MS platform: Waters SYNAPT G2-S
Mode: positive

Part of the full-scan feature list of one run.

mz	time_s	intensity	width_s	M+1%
213.112	159	5.5e2	7	-
131.086	159	5.2e2	25	-
122.028	159	4.8e2	4	-
207.076	159	4.3e2	7	-
239.139	160	2.3e3	5	-
255.133	160	2.2e3	5	-
209.128	160	1.6e3	9	-
130.086	160	1.6e3	17	-
174.091	160	1.4e3	8	-
149.060	160	1.4e3	18	-
118.065	160	1.1e3	22	-
191.081	160	1.1e3	7	-
176.107	160	1.1e3	8	-
126.092	160	9.8e2	22	-
130.050	160	9.7e2	20	-
212.091	160	8.8e2	17	-
220.097	160	8.5e2	10	-
226.142	160	8.4e2	8	-
160.076	160	8.3e2	12	-
246.134	160	7.6e2	23	-
119.086	160	7.6e2	7	-
253.118	160	7.2e2	11	-
123.056	160	7.0e2	12	-
194.081	160	6.9e2	17	-
145.101	160	6.9e2	11	-
148.076	160	6.8e2	9	-
190.107	160	6.1e2	18	-
198.077	160	5.7e2	8	-
270.096	160	5.2e2	7	-
214.107	160	4.8e2	28	-
344.153	160	4.6e2	7	-
149.133	160	4.5e2	15	-
396.238	160	4.4e2	7	-
179.107	160	4.3e2	33	-
233.128	161	2.2e3	8	18
122.060	161	1.6e3	9	-
269.095	161	1.4e3	8	-
172.097	161	1.3e3	10	-
158.096	161	1.2e3	9	-
162.092	161	1.2e3	11	-
284.107	161	1.1e3	6	-
161.107	161	1.1e3	10	-
184.043	161	1.1e3	8	-
200.128	161	1.1e3	16	-
165.127	161	1.0e3	31	-
149.096	161	9.9e2	14	-
163.123	161	9.5e2	9	-
164.107	161	9.0e2	11	-
232.117	161	8.1e2	6	-
194.118	161	7.5e2	11	-
166.072	161	7.2e2	18	-
151.075	161	6.4e2	21	-
329.155	161	5.8e2	8	-
245.152	161	4.8e2	8	-
261.091	161	4.7e2	17	-
153.091	161	4.3e2	21	-
368.169	162	1.4e3	7	-
335.100	162	1.2e3	6	-
191.106	162	1.1e3	10	-
258.111	162	7.7e2	9	-
205.133	162	6.9e2	7	-
222.112	162	5.2e2	21	-
195.077	162	4.3e2	8	-
144.139	162	4.3e2	18	-
212.128	162	4.3e2	27	-
161.096	162	4.3e2	15	-
445.112	163	1.9e3	7	27
261.123	163	1.7e3	9	27
152.057	163	1.5e3	18	-
236.055	163	1.4e3	13	-
146.096	163	1.3e3	9	-
269.081	163	1.2e3	7	-
128.071	163	1.2e3	11	-
310.176	163	9.3e2	8	-
304.165	163	7.7e2	10	-
314.196	163	7.3e2	17	-
231.113	163	7.0e2	10	-
221.153	163	6.8e2	17	-
503.117	163	6.6e2	33	-
279.093	163	6.4e2	18	-
165.090	163	6.2e2	13	-
235.108	163	5.6e2	26	-
141.067	163	5.0e2	22	-
132.081	163	4.7e2	19	-
434.114	163	4.4e2	25	-
333.151	163	4.3e2	8	-
236.128	163	4.3e2	16	-
249.122	163	4.2e2	10	-
361.365	164	1.7e3	42	-
107.049	164	1.7e3	13	-
324.155	164	1.7e3	6	28
424.195	164	1.2e3	7	-
210.112	164	1.1e3	25	-
178.106	164	9.9e2	18	-
170.093	164	9.9e2	11	-
153.041	164	8.6e2	15	-
184.096	164	8.4e2	19	-
190.144	164	8.2e2	13	-
125.071	164	8.1e2	12	-
199.108	164	6.6e2	19	-
